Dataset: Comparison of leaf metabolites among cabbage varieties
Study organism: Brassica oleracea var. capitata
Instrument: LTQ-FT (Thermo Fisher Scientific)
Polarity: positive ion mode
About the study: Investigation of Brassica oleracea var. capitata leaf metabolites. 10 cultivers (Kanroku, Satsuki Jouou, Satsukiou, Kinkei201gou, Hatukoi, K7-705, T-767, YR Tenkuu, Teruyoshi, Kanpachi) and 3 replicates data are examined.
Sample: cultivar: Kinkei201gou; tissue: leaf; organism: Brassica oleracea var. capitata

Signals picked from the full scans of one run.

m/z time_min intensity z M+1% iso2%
726.377 37.44 1.6e4 - - -
851.547 37.44 1.5e4 - - -
224.185 37.44 1.3e4 - - -
835.519 37.44 9.6e3 - - -
811.902 37.47 1.1e4 - - -
345.281 37.47 8.7e3 - - -
709.497 37.47 8.5e3 - - -
1121.731 37.50 2.3e4 - - -
685.467 37.50 1.1e4 - - -
1124.724 37.50 9.0e3 - - -
382.029 37.53 2.6e4 - - -
249.206 37.53 2.3e4 - - -
728.366 37.53 1.5e4 - - -
612.289 37.53 1.2e4 - - -
694.452 37.53 9.5e3 - - -
836.538 37.57 1.2e4 - - -
379.045 37.57 1.0e4 - - -
709.447 37.60 1.0e4 - - -
338.341 37.66 1.8e4 - - -
1495.782 37.66 1.8e4 - - -
1123.717 37.66 1.6e4 - - -
728.522 37.66 1.5e4 - - -
834.407 37.66 1.2e4 - - -
266.232 37.69 5.0e4 - - -
609.291 37.69 4.5e4 - - -
309.997 37.69 1.7e4 - - -
378.018 37.69 8.2e3 - - -
574.491 37.69 8.0e3 - - -
738.506 37.73 8.1e3 - - -
683.465 37.79 1.6e4 - - -
224.185 37.79 1.0e4 - - -
308.000 37.83 2.2e4 - - -
389.112 37.83 1.0e4 - - -
641.270 37.86 1.7e4 - - -
710.472 37.86 1.1e4 - - -
379.029 37.93 1.5e4 - - -
382.029 37.96 2.7e4 - - -
309.997 37.96 2.1e4 - - -
235.186 37.96 9.7e3 - - -
726.340 37.96 9.2e3 - - -
541.281 37.99 3.9e4 - - -
811.902 37.99 1.1e4 - - -
447.250 37.99 8.4e3 - - -
1119.649 38.02 1.9e4 1 38 -
565.350 38.02 1.1e4 - - -
391.284 38.06 9.7e3 - - -
249.206 38.09 1.8e4 - - -
694.451 38.09 1.8e4 - - -
610.305 38.09 1.1e4 - - -
599.409 38.12 4.3e4 - - -
679.389 38.12 2.3e4 - - -
696.416 38.12 2.3e4 - - -
810.938 38.12 1.5e4 - - -
1104.706 38.12 1.3e4 - - -
1124.723 38.12 1.1e4 - - -
552.355 38.12 8.3e3 - - -
338.341 38.16 3.1e4 1 25 -
308.000 38.16 2.3e4 - - -
253.081 38.16 9.8e3 - - -
376.021 38.16 8.2e3 - - -
673.481 38.16 8.1e3 - - -
712.489 38.19 9.2e3 - - -
811.877 38.19 8.9e3 - - -
198.185 38.19 8.6e3 - - -
223.514 38.22 1.1e4 - - -
708.434 38.22 9.0e3 - - -
1146.755 38.26 1.2e4 - - -
1124.756 38.26 8.4e3 - - -
449.266 38.29 1.8e4 - - -
327.271 38.29 1.6e4 - - -
1123.719 38.29 1.3e4 - - -
389.111 38.32 1.2e4 - - -
612.289 38.32 1.0e4 - - -
758.569 38.32 8.9e3 - - -
657.266 38.32 8.6e3 - - -
376.043 38.35 5.6e4 - - -
383.367 38.35 1.9e4 - - -
249.206 38.35 1.8e4 - - -
378.049 38.35 7.7e3 - - -
685.466 38.39 8.6e3 - - -
338.341 38.42 3.4e4 - - -
1119.767 38.42 1.2e4 - - -
811.902 38.45 1.6e4 - - -
835.519 38.45 1.4e4 - - -
694.452 38.45 1.3e4 - - -
574.490 38.45 1.1e4 - - -
597.487 38.45 1.1e4 - - -
266.232 38.49 4.3e4 - - -
235.186 38.49 9.5e3 - - -
615.404 38.52 3.0e4 1 58 -
339.345 38.52 1.3e4 - - -
224.185 38.52 1.1e4 - - -
540.593 38.55 1.2e4 - - -
379.044 38.55 1.1e4 - - -
609.238 38.55 8.2e3 - - -
810.954 38.58 8.2e3 - - -
541.614 38.62 1.3e4 - - -
1139.569 38.62 9.3e3 - - -
380.022 38.65 2.7e4 1 22 -
707.450 38.65 1.3e4 - - -
